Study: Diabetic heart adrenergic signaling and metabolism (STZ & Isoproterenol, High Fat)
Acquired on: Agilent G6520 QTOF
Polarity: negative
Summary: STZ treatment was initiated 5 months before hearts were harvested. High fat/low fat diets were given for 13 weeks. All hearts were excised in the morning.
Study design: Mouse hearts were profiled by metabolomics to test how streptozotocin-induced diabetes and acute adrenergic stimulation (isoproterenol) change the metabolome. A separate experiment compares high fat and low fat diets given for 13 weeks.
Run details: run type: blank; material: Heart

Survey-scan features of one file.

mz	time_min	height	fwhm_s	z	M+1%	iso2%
302.926	22.46	5.7e2	39	-	-	-
270.900	22.49	7.4e2	20	-	-	-
503.276	22.49	5.9e2	15	-	-	-
275.110	22.49	5.3e2	17	-	-	-
330.915	22.51	1.2e3	10	-	-	-
275.217	22.51	5.7e2	22	-	-	-
152.987	22.54	8.1e2	7	-	-	-
578.815	22.54	6.2e2	37	-	-	-
280.901	22.54	5.6e2	5	-	-	-
216.917	22.56	5.8e2	8	-	-	-
877.948	22.56	5.8e2	22	-	-	-
463.274	22.57	5.6e2	12	-	-	-
380.902	22.59	7.9e2	39	-	-	-
447.272	22.59	6.0e2	24	-	-	-
500.839	22.59	5.7e2	32	-	-	-
273.883	22.62	9.6e2	65	-	-	-
318.885	22.62	9.1e2	53	-	-	-
275.107	22.64	6.0e2	54	-	-	-
518.850	22.64	5.6e2	28	-	-	-
463.270	22.66	6.5e2	5	-	-	-
290.904	22.70	6.8e2	14	-	-	-
456.831	22.70	5.2e2	24	-	-	-
461.273	22.72	1.0e3	88	-	-	-
313.907	22.72	8.6e2	26	-	-	-
379.914	22.72	5.6e2	28	-	-	-
842.967	22.72	5.6e2	24	-	-	-
216.917	22.74	7.1e2	13	-	-	-
693.972	22.74	6.3e2	107	-	-	-
235.923	22.74	5.7e2	19	-	-	-
398.862	22.79	8.2e2	37	-	-	-
442.871	22.79	6.1e2	37	-	-	-
378.994	22.80	5.2e2	10	-	-	-
188.939	22.82	8.1e2	16	-	-	-
247.047	22.82	7.6e2	23	-	-	-
209.933	22.82	6.2e2	15	-	-	-
330.918	22.84	1.1e3	16	-	-	-
128.035	22.84	9.9e2	27	-	-	-
365.892	22.85	5.2e2	18	-	-	-
314.907	22.87	1.1e3	60	-	-	-
268.902	22.87	9.3e2	26	-	-	-
439.877	22.87	6.6e2	37	-	-	-
456.831	22.87	5.6e2	19	-	-	-
412.825	22.89	6.1e2	25	-	-	-
276.930	22.90	8.4e2	7	-	-	-
195.910	22.90	6.4e2	12	-	-	-
967.003	22.90	6.0e2	71	-	-	-
316.881	22.92	7.1e2	52	-	-	-
230.917	22.94	8.7e2	57	-	-	-
398.865	22.95	9.0e2	17	-	-	-
137.937	22.97	6.6e2	6	-	-	-
247.043	22.97	6.2e2	16	-	-	-
358.879	22.97	5.8e2	21	-	-	-
152.939	22.99	6.6e2	27	-	-	-
195.905	23.00	6.4e2	9	-	-	-
111.010	23.02	5.2e2	15	-	-	-
384.906	23.04	1.1e3	10	-	-	-
138.937	23.04	1.0e3	13	-	-	-
236.917	23.04	5.7e2	9	-	-	-
190.964	23.04	5.6e2	8	-	-	-
166.976	23.05	5.4e2	12	-	-	-
489.277	23.07	6.0e2	38	-	-	-
332.917	23.07	6.0e2	10	-	-	-
380.906	23.09	9.6e2	45	-	-	-
216.913	23.09	5.8e2	18	-	-	-
132.932	23.09	5.1e2	7	-	-	-
289.908	23.10	7.0e2	15	-	-	-
233.059	23.10	6.6e2	8	-	-	-
235.918	23.14	7.2e2	13	-	-	-
412.830	23.14	6.9e2	12	-	-	-
275.218	23.14	5.7e2	14	-	-	-
330.917	23.15	1.2e3	15	-	-	-
442.866	23.15	6.8e2	11	-	-	-
313.909	23.17	7.9e2	39	-	-	-
120.037	23.19	6.0e2	22	-	-	-
456.836	23.19	5.7e2	14	-	-	-
137.937	23.19	5.6e2	16	-	-	-
380.900	23.22	7.6e2	15	-	-	-
188.939	23.24	5.4e2	15	-	-	-
254.957	23.24	5.4e2	22	-	-	-
289.909	23.25	8.4e2	19	-	-	-
518.847	23.25	6.9e2	63	-	-	-
195.911	23.25	5.4e2	10	-	-	-
463.267	23.25	5.4e2	25	-	-	-
270.894	23.29	5.3e2	9	-	-	-
441.869	23.29	5.1e2	11	-	-	-
294.890	23.30	1.1e3	83	-	-	-
174.061	23.30	7.6e2	7	-	-	-
500.838	23.30	7.4e2	47	-	-	-
711.940	23.30	7.4e2	118	-	-	-
332.860	23.32	7.5e2	37	-	-	-
442.863	23.32	6.2e2	6	-	-	-
235.922	23.32	5.5e2	22	-	-	-
316.885	23.34	6.7e2	19	-	-	-
314.904	23.35	1.2e3	15	-	-	-
412.827	23.35	7.8e2	10	-	-	-
216.917	23.35	6.7e2	8	-	-	-
358.882	23.37	6.2e2	22	-	-	-
365.891	23.37	5.9e2	16	-	-	-
473.844	23.37	5.2e2	23	-	-	-
380.903	23.38	7.8e2	30	-	-	-
276.931	23.40	7.8e2	25	-	-	-
290.908	23.40	6.9e2	21	-	-	-
297.826	23.42	7.5e2	29	-	-	-
439.873	23.43	7.8e2	36	-	-	-
938.995	23.43	7.7e2	35	-	-	-
216.920	23.43	5.1e2	8	-	-	-
983.999	23.45	9.8e2	17	-	-	-
283.267	23.48	5.7e2	8	-	-	-
260.920	23.50	1.2e3	92	-	-	-
290.902	23.50	6.9e2	15	-	-	-
283.264	23.50	6.8e2	67	-	-	-
247.046	23.52	5.6e2	20	-	-	-
379.913	23.52	5.5e2	13	-	-	-
188.941	23.53	6.8e2	18	-	-	-
141.016	23.53	5.2e2	34	-	-	-
276.931	23.55	8.3e2	5	-	-	-
280.904	23.55	5.4e2	15	-	-	-
209.935	23.57	7.6e2	39	-	-	-
268.903	23.57	7.1e2	8	-	-	-
1010.006	23.60	6.3e2	56	-	-	-
395.867	23.63	1.2e3	43	-	-	-
235.921	23.63	6.6e2	7	-	-	-
316.884	23.65	9.2e2	41	-	-	-
275.105	23.67	5.5e2	13	-	-	-
366.889	23.70	1.3e3	41	-	-	-
197.958	23.70	7.6e2	76	-	-	-
132.931	23.70	5.7e2	39	-	-	-
176.046	23.73	8.1e2	28	-	-	-
120.038	23.73	7.4e2	17	-	-	-
280.902	23.73	5.8e2	4	-	-	-
313.910	23.75	7.2e2	46	-	-	-
290.904	23.75	6.2e2	14	-	-	-
216.916	23.75	6.1e2	28	-	-	-
406.548	23.77	7.2e2	7	-	-	-
254.958	23.77	5.8e2	10	-	-	-
173.076	23.77	5.6e2	71	-	-	-
314.903	23.78	1.1e3	19	-	-	-
255.233	23.78	9.5e2	197	-	-	-
313.906	23.78	8.1e2	9	-	-	-
487.280	23.80	7.3e2	21	-	-	-
176.917	23.82	8.4e2	11	-	-	-
270.897	23.82	6.0e2	7	-	-	-
235.925	23.83	5.8e2	10	-	-	-
247.047	23.85	6.2e2	5	-	-	-
448.002	23.87	9.6e2	12	-	-	-
209.936	23.87	7.6e2	25	-	-	-
289.913	23.87	7.0e2	23	-	-	-
195.908	23.87	6.4e2	30	-	-	-
297.822	23.87	5.6e2	32	-	-	-
366.894	23.88	8.9e2	5	-	-	-
138.939	23.90	8.1e2	30	-	-	-
191.020	23.90	7.9e2	25	-	-	-
379.915	23.90	5.9e2	9	-	-	-
230.917	23.92	1.3e3	153	-	-	-
406.542	23.92	1.1e3	19	-	-	-
98.953	23.92	7.0e2	23	-	-	-
275.107	23.92	5.6e2	25	-	-	-
351.861	23.92	5.4e2	11	-	-	-
1015.996	23.92	5.2e2	72	-	-	-
380.906	23.93	8.6e2	14	-	-	-
332.913	23.93	6.6e2	32	-	-	-
332.860	23.93	5.7e2	12	-	-	-
270.902	23.97	6.1e2	12	-	-	-
134.894	23.97	5.9e2	13	-	-	-
366.890	24.00	1.2e3	8	-	-	-
330.916	24.00	1.2e3	30	-	-	-
412.826	24.00	8.1e2	95	-	-	-
290.900	24.00	6.1e2	5	-	-	-
289.914	24.01	6.9e2	10	-	-	-
293.892	24.03	9.9e2	13	-	-	-
449.290	24.03	6.2e2	60	-	-	-
475.841	24.03	6.1e2	55	-	-	-
518.854	24.03	5.8e2	5	-	-	-
247.047	24.03	5.4e2	11	-	-	-
473.846	24.03	5.2e2	23	-	-	-
344.005	24.05	9.0e2	10	-	-	-
358.880	24.06	7.0e2	39	-	-	-
372.969	24.06	6.4e2	29	-	-	-
365.886	24.06	5.2e2	23	-	-	-
360.970	24.08	9.8e2	11	-	-	-
191.021	24.08	8.6e2	48	-	-	-
439.877	24.08	7.7e2	41	-	-	-
967.003	24.08	5.9e2	14	-	-	-
188.939	24.10	5.8e2	27	-	-	-
366.887	24.13	1.3e3	30	-	-	-
318.889	24.13	1.0e3	7	-	-	-
268.901	24.13	8.5e2	86	-	-	-
138.939	24.13	8.3e2	52	-	-	-
152.939	24.13	5.9e2	52	-	-	-
59.015	24.13	5.6e2	33	-	-	-
475.843	24.16	5.9e2	19	-	-	-
938.996	24.18	8.3e2	15	-	-	-
197.960	24.18	7.1e2	8	-	-	-
487.285	24.18	6.7e2	72	-	-	-
691.973	24.20	5.5e2	56	-	-	-
967.011	24.21	6.5e2	6	-	-	-
173.075	24.21	5.5e2	11	-	-	-
500.836	24.23	5.6e2	25	-	-	-
518.852	24.26	6.7e2	18	-	-	-
442.865	24.26	5.8e2	13	-	-	-
